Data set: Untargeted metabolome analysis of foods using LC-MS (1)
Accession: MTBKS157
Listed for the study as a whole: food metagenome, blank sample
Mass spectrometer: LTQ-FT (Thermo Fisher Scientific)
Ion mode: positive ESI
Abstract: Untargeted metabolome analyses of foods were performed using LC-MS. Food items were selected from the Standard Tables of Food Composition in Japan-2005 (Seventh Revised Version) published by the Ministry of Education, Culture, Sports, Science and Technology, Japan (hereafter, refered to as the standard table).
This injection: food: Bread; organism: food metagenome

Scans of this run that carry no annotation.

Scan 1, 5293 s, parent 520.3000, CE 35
m, 5-20% | 183.936
vs, above 50% of base peak | 502.375

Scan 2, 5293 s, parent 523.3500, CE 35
w, below 5% | 186.063
m, 5-20% | 184.082, 185.121
s, 20-50% | 505.399
vs, above 50% of base peak | 504.379

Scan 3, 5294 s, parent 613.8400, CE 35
vs, above 50% of base peak | 353.227, 568.406

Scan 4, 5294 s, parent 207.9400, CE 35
vs, above 50% of base peak | 189.499

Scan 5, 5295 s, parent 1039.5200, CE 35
m, 5-20% | 534.476, 623.297
s, 20-50% | 502.417
vs, above 50% of base peak | 520.372

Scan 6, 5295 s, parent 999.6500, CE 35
s, 20-50% | 356.240, 837.854
vs, above 50% of base peak | 291.342, 787.948

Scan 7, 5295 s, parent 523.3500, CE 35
m, 5-20% | 184.057, 185.066, 186.106
vs, above 50% of base peak | 504.400, 505.483

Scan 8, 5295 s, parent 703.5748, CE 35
s, 20-50% | 626.100
vs, above 50% of base peak | 685.698

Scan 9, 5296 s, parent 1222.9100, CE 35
m, 5-20% | 520.479, 806.520, 990.375, 991.205, 1091.394
s, 20-50% | 502.338, 1090.174
vs, above 50% of base peak | 703.468

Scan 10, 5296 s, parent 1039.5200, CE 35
w, below 5% | 534.378
m, 5-20% | 623.307
s, 20-50% | 502.494
vs, above 50% of base peak | 520.381

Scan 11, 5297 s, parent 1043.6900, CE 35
w, below 5% | 537.667, 538.481, 623.639
m, 5-20% | 502.583, 505.466, 506.548, 535.295, 536.237, 624.404, 625.472, 626.511
s, 20-50% | 503.465, 504.377, 524.462
vs, above 50% of base peak | 520.696, 521.435, 522.420, 523.346

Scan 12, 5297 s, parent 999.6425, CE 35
vs, above 50% of base peak | 692.151

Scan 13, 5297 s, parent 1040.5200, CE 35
w, below 5% | 521.530
m, 5-20% | 534.374, 623.256
s, 20-50% | 502.449
vs, above 50% of base peak | 520.385

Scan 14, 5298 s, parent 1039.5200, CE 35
m, 5-20% | 534.480, 623.374
s, 20-50% | 502.388
vs, above 50% of base peak | 520.377

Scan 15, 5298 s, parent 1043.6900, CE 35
w, below 5% | 984.527
m, 5-20% | 503.504, 506.429, 535.537, 536.474, 537.455, 625.369, 626.390, 627.468
s, 20-50% | 504.554, 505.476, 520.419, 524.422
vs, above 50% of base peak | 521.388, 522.372, 523.410

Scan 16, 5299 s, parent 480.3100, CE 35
vs, above 50% of base peak | 233.231

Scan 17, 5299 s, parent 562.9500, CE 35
vs, above 50% of base peak | 170.092

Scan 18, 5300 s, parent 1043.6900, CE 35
w, below 5% | 536.562
m, 5-20% | 502.294, 504.034, 534.570, 535.647, 625.243, 626.291, 627.336
s, 20-50% | 503.367, 504.651, 505.517, 520.412, 523.383, 524.547
vs, above 50% of base peak | 521.458, 522.450

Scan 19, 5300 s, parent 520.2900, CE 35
m, 5-20% | 184.082
vs, above 50% of base peak | 502.453

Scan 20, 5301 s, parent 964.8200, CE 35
vs, above 50% of base peak | 628.598, 837.966

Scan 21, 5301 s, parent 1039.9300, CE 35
m, 5-20% | 534.415, 623.313
s, 20-50% | 502.478
vs, above 50% of base peak | 520.440

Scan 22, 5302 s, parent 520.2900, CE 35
m, 5-20% | 184.089
vs, above 50% of base peak | 502.417

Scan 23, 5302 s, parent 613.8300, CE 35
s, 20-50% | 246.891, 596.448
vs, above 50% of base peak | 531.565, 557.160

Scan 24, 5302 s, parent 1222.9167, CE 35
w, below 5% | 978.465, 1090.127
m, 5-20% | 502.424, 534.461, 685.303, 806.277, 990.198, 1091.012
s, 20-50% | 520.439
vs, above 50% of base peak | 703.322

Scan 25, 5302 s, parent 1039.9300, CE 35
m, 5-20% | 534.523, 623.369
s, 20-50% | 502.482
vs, above 50% of base peak | 520.424

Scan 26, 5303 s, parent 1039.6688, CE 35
m, 5-20% | 534.469, 623.325
s, 20-50% | 502.409
vs, above 50% of base peak | 520.372

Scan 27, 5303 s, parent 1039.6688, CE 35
w, below 5% | 624.317
m, 5-20% | 534.474, 623.365
s, 20-50% | 502.374, 503.521, 521.354
vs, above 50% of base peak | 520.393

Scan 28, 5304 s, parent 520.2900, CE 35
m, 5-20% | 184.020
vs, above 50% of base peak | 502.419

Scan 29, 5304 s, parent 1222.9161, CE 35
w, below 5% | 685.429, 1092.373
m, 5-20% | 806.546, 879.027
s, 20-50% | 502.449, 520.471
vs, above 50% of base peak | 703.403

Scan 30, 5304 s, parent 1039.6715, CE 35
m, 5-20% | 534.387, 623.323
s, 20-50% | 502.461
vs, above 50% of base peak | 520.379
